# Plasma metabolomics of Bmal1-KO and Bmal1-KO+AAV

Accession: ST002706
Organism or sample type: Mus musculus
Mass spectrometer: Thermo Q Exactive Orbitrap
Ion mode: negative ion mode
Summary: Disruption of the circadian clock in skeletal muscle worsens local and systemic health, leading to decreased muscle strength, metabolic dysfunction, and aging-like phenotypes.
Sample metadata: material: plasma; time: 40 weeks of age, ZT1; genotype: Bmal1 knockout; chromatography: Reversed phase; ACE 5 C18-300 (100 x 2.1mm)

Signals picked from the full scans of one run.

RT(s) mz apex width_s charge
44 254.816 3.4e5 2 -
44 446.667 3.2e5 4 -
44 322.803 3.0e5 3 -
44 630.568 2.9e5 3 -
44 260.850 2.4e5 3 -
44 450.611 2.3e5 2 -
44 506.619 2.2e5 2 -
44 630.477 2.0e5 2 -
44 736.456 1.9e5 2 -
44 702.506 1.9e5 2 -
44 900.293 1.8e5 2 -
44 696.467 1.8e5 2 -
44 566.619 1.5e5 2 -
44 238.842 9.7e5 3 -
44 320.806 8.1e5 3 -
44 318.809 7.3e5 3 -
44 496.679 6.1e5 3 -
44 376.767 4.0e5 3 -
44 380.762 3.3e5 3 -
44 508.660 2.4e5 2 -
44 328.837 2.0e5 1 -
44 712.536 1.5e5 2 -
45 176.889 5.3e5 3 -
45 510.657 4.9e5 3 -
45 161.994 3.1e5 2 -
45 156.028 6.0e5 1 -
45 213.049 5.3e5 1 -
45 99.008 3.3e5 1 -
45 88.040 9.1e5 1 -
45 85.029 8.0e5 1 -
45 104.035 7.4e5 2 -
45 125.024 6.6e5 1 -
45 95.013 4.7e5 1 -
45 168.078 3.0e5 1 -
45 83.013 2.8e5 1 -
45 872.293 2.7e5 2 -
45 564.531 2.4e5 2 -
45 186.038 2.3e5 1 -
45 176.009 2.2e5 1 -
45 141.019 2.0e5 4 -
45 744.397 1.9e5 2 -
45 75.008 1.6e5 1 -
45 140.872 1.4e5 2 -
45 420.660 8.7e5 3 -
45 536.577 8.7e5 2 -
45 334.125 8.0e5 1 -
45 131.046 7.4e5 2 -
45 518.604 7.3e5 3 -
45 552.551 6.2e5 2 -
45 127.051 5.6e5 2 -
45 842.341 5.2e5 3 -
45 548.556 4.8e5 3 -
45 860.315 4.5e5 3 -
45 742.401 4.3e5 1 -
45 456.653 3.7e5 3 -
45 218.993 3.4e5 2 -
45 568.525 3.4e5 3 -
45 840.346 3.3e5 1 -
45 464.641 3.2e5 2 -
45 406.683 3.2e5 1 -
45 682.444 3.2e5 2 -
45 670.464 3.0e5 3 -
45 708.453 2.6e5 3 -
45 514.609 2.5e5 3 -
45 173.104 2.5e5 1 -
45 155.059 2.4e5 2 -
45 686.440 2.4e5 2 -
45 740.404 2.3e5 2 -
45 125.006 2.1e5 1 -
45 565.660 2.0e5 1 -
45 157.014 1.9e5 1 -
45 458.650 9.6e5 4 -
45 462.645 8.7e5 4 -
45 404.686 8.6e5 2 -
45 386.715 7.7e5 1 -
45 532.582 7.3e5 2 -
45 432.640 6.7e5 4 -
45 550.554 6.5e5 3 -
45 384.717 6.5e5 1 -
45 520.602 5.8e5 4 -
45 414.669 5.4e5 3 -
45 724.429 5.3e5 1 -
45 844.341 5.1e5 3 -
45 480.616 5.0e5 3 -
45 136.877 4.6e5 2 -
45 160.842 4.5e5 1 -
45 858.314 4.5e5 3 -
45 726.426 4.3e5 1 -
45 652.491 4.2e5 3 -
45 538.573 3.9e5 2 -
45 668.467 3.8e5 1 -
45 710.449 3.4e5 3 -
45 388.711 3.4e5 1 -
45 522.598 2.9e5 3 -
45 728.423 2.8e5 1 -
45 507.700 2.7e5 1 -
45 530.585 2.5e5 3 -
45 449.743 2.4e5 2 -
45 864.311 2.3e5 1 -
45 784.383 2.1e5 2 -
